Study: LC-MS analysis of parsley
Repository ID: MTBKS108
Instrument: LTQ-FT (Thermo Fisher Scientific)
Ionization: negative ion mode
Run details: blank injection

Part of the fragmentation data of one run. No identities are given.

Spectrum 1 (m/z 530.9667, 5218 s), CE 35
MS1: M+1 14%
# +++ (20-100%)
512.3194,331.0931,487.7551,281.0820,503.6110,513.2656,494.7891,269.0595,471.4639,277.2966,485.2458,463.3625,495.7232,469.5276
# ++ (5-20%)
491.3616,397.3342,458.5610,479.0582,297.3131,515.7659,451.5023,341.1435

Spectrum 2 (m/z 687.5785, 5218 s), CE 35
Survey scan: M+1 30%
# +++ (20-100%)
641.7591
# ++ (5-20%)
256.9805,669.4736,667.2297,343.2542,594.0482
# + (0-5%)
255.2924,391.3981,540.6453,567.5600,607.9572,379.2300,652.8355,281.3118,619.2195,307.3538,611.2767,475.5432,653.5563,671.2175,381.2678,297.1700

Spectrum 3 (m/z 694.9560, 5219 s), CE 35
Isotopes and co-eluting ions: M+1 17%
# +++ (20-100%)
631.0433
# ++ (5-20%)
674.8380
# + (0-5%)
665.3137,676.3171,279.2801,677.5204

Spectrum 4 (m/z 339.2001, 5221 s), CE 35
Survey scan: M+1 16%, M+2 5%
# +++ (20-100%)
182.9685
# ++ (5-20%)
321.3260,184.0214,212.1851
# + (0-5%)
275.2007,169.9330,225.0190,239.1230,253.1920

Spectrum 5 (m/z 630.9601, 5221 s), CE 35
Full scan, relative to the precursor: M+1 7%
# +++ (20-100%)
431.0779,380.9977,280.9381,571.3562,277.3264,481.1528,331.0471,570.4484,586.3024,566.8945,587.1949,219.1034,528.3497,594.5228,312.1601,612.3904,573.8325,473.2064,482.0208,603.1044,540.5177,286.2334

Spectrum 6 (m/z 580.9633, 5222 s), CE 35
# +++ (20-100%)
563.5762,562.5778,281.0487,381.0693,521.6672,534.3606,535.3165,537.3476
# ++ (5-20%)
516.4063,268.9473,441.4194,561.0916,319.0758,518.5681,485.3705,435.2345,519.8879,536.4117,421.0690,450.4676,330.9628,378.9995

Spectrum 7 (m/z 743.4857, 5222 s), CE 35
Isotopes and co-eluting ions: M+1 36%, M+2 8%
# +++ (20-100%)
681.0369,508.2431,509.3467
# ++ (5-20%)
507.2341,280.2940,256.3215
# + (0-5%)
414.2587,727.0598,281.3166,727.7859,484.4225,579.0772,700.8060,699.4537

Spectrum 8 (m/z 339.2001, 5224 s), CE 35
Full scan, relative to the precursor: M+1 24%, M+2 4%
# +++ (20-100%)
182.9931
# ++ (5-20%)
321.3337,183.9870,275.2965,295.3243
# + (0-5%)
169.9757,224.9971,212.0835,197.0536,239.2014,211.2381

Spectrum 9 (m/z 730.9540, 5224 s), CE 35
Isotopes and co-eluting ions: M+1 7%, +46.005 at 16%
# +++ (20-100%)
331.2814,713.4620,581.1326,491.1931,671.6266,578.5041,646.9136,281.0040,667.3824,684.6342,419.1736,726.7482,685.3638,673.5834,614.2351,683.4454,570.4522,676.0996,381.0970,703.8349
# ++ (5-20%)
669.9545,547.2550

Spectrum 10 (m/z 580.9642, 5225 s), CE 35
# +++ (20-100%)
381.1466,563.5546,331.1384,281.1288,534.4351,535.3568,562.6540,544.3513,536.5117,537.2770,353.1659,519.6958,523.5792,539.6607
# ++ (5-20%)
518.3459,438.8549,342.9591,545.3937,521.5743,561.1172,522.3970,483.5115

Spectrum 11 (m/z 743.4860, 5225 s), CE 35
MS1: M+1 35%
# +++ (20-100%)
680.8920,508.3587,509.3820
# ++ (5-20%)
507.4197
# + (0-5%)
725.0519,413.4124,727.7959,701.1033,712.1675,255.2895,677.3958,417.6940

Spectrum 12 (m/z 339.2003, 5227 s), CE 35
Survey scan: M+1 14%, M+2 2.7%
# +++ (20-100%)
182.9714
# ++ (5-20%)
321.2954,184.0780,295.3199,170.0805,211.9708
# + (0-5%)
275.2026,253.2211,239.1518,197.0281

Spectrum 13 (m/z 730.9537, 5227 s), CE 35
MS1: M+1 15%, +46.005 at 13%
# +++ (20-100%)
281.0851,712.3470,713.7244,381.2067,703.6133,684.9385,662.6371,671.4374,695.6296,684.3035,522.7599,219.0533,495.0864,525.3993,610.1029,561.2078,431.2575
# ++ (5-20%)
372.0796,686.4580,268.9383,599.2599,445.1208

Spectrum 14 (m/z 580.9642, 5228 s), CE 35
# +++ (20-100%)
563.5120,281.1732,536.4225,381.1097,331.1408,535.7625,534.2871
# ++ (5-20%)
521.7023,430.9797,562.3823,406.9847,518.5569,517.6048,520.9557,269.1415,512.0474,528.6534,408.4263,454.2305,527.2657,544.6904,393.2602

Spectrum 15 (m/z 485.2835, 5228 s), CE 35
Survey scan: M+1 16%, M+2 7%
# +++ (20-100%)
470.3489,469.3857,280.1508,421.4355,187.0613,429.3137,467.3543,428.3097,439.1009
# ++ (5-20%)
413.2950,471.4268,188.0755,449.2390,281.3075,430.2549,441.2823,422.3067,447.2663,450.3343,391.1829,338.9683
# + (0-5%)
264.8529

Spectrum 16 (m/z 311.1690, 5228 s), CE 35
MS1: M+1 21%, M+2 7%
# +++ (20-100%)
182.9739,184.0355,293.1501,267.1748
# ++ (5-20%)
196.9197,249.0978,185.0821,243.2460,198.0488,265.0715,239.0643,253.1407,275.1880,283.2202,269.2316
# + (0-5%)
282.2105,225.1378,223.2826,195.2351,268.0181

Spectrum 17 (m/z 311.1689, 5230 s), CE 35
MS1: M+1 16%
# +++ (20-100%)
182.9666,183.9225,293.2482,267.1695
# ++ (5-20%)
247.2653,265.2074,249.3127,197.1079
# + (0-5%)
253.1529,251.1735,283.1660,225.0685,243.2853,222.8839,197.9857,212.0805,184.9989,213.0577,211.2451

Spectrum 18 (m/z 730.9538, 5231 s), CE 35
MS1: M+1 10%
# +++ (20-100%)
686.6005,684.3677,281.0960,381.0704,331.0695,537.6617,531.0365,712.8925,710.8767,319.0623,654.4023,651.6537,495.2342,312.1980,282.0727,279.2219,425.3895,677.2208,683.6999,431.2697,610.8450,374.0269

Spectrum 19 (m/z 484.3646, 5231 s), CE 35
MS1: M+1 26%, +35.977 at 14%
# +++ (20-100%)
469.3282,187.1804,421.3963,280.1527,470.4322,429.3754
# ++ (5-20%)
466.0499,428.2519,438.2389,440.0743,455.2012,413.2994,427.2645,371.9823,467.2087
# + (0-5%)
456.0328,237.1848,264.9864,315.2528,234.0811,412.1638,226.9408

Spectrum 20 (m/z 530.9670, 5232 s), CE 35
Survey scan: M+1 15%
# +++ (20-100%)
280.9552,331.1198,513.4274,512.3731,380.8333,484.3574,496.4545,385.3907,515.4034,494.4315,462.9287,487.3643,434.4399,473.3437,486.5418,485.3706,510.8796,442.3190
# ++ (5-20%)
467.2965,403.3111,491.2551,470.9255

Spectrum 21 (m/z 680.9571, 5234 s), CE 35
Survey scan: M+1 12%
# +++ (20-100%)
662.3177,635.9654,637.5951,652.5650,663.3112,330.9966,671.4582,380.8893,280.7762,634.0721,279.0630,592.3764,616.2510,575.6711,431.1159,601.4019,252.1423
# ++ (5-20%)
650.5403,614.0982,466.7001,603.2397,576.8068

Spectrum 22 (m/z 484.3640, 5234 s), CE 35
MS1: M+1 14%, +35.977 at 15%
# +++ (20-100%)
187.0852,469.3004,280.1848,421.4438,429.3098
# ++ (5-20%)
428.3170,470.4203,466.4705,440.4073,427.4014
# + (0-5%)
465.4264,448.2741,438.3338,386.2237,455.2832,467.3416,464.1261,413.3174,344.1542,237.2415,396.1828,283.2729

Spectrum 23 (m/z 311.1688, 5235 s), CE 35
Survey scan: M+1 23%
# +++ (20-100%)
183.0433,183.9579,293.2253
# ++ (5-20%)
267.2738,239.2454,249.2822,283.2971,197.1177,185.0435,269.2248,291.1507
# + (0-5%)
253.2198,198.0461,265.2143,241.1451,223.1781,268.2371,225.1769,169.9718,212.2258,243.1392,209.1864

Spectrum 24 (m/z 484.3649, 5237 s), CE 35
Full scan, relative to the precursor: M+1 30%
# +++ (20-100%)
187.0512,469.2596,421.3662,280.1465,470.3354
# ++ (5-20%)
429.4625,428.2928,466.2774,467.3836,265.2602,427.3881,438.3986
# + (0-5%)
455.2752,422.3060,440.3216,446.2242,386.3327,398.2027,424.8757,294.1396

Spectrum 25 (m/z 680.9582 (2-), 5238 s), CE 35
# +++ (20-100%)
663.0717,280.9056,381.1160,481.6304,640.7964,601.6211,485.3060,549.5151,339.1269,323.5852,456.6863,448.9203,423.2047,621.4405,606.4087,364.6378,618.8303,277.0974,284.9776,279.2636,460.1939,294.9901

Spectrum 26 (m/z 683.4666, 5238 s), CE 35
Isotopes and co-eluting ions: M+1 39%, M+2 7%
# +++ (20-100%)
277.2664,255.2956,279.3255
# ++ (5-20%)
423.4086,665.3618,623.1640,637.0999,421.2245,467.1571
# + (0-5%)
614.8060,429.4556,481.2390,663.2111,405.3976,389.1755,620.9072,621.9539,666.0248,553.5942,624.8055,353.4355,431.2884

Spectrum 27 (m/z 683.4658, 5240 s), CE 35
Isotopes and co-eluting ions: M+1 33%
# +++ (20-100%)
255.2482,665.0970,598.3654,647.4083,445.1730,665.7524
# ++ (5-20%)
609.4839,423.3201,637.3647,314.9966,525.0880,599.0159,595.2997,592.9863,639.1597,388.7363,421.0995,636.7316,605.4595,601.3650,668.1047,539.4759

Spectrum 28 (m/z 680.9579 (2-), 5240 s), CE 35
# +++ (20-100%)
663.5319,280.9467,659.0928,636.6422,423.3856,662.3943,218.8209,672.2708,331.1424,465.2528,251.3570,369.1071,277.2816,535.1667,444.8251,639.0374,481.1461,497.3348,279.3359,573.6270,609.6336,644.2045

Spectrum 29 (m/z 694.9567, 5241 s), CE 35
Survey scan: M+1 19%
# +++ (20-100%)
630.9724
# + (0-5%)
676.2189,678.3492,677.1658,671.2137

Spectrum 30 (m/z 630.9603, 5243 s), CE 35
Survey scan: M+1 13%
# +++ (20-100%)
331.0357,430.9539,381.1267,281.0570,613.5797,218.9738
# ++ (5-20%)
583.1983,319.0365,584.8932,612.9423,369.2282,611.7969,587.3555,602.5854,213.0998,512.0303,571.4824,555.6384,595.1876,570.5582,545.1368,564.8229
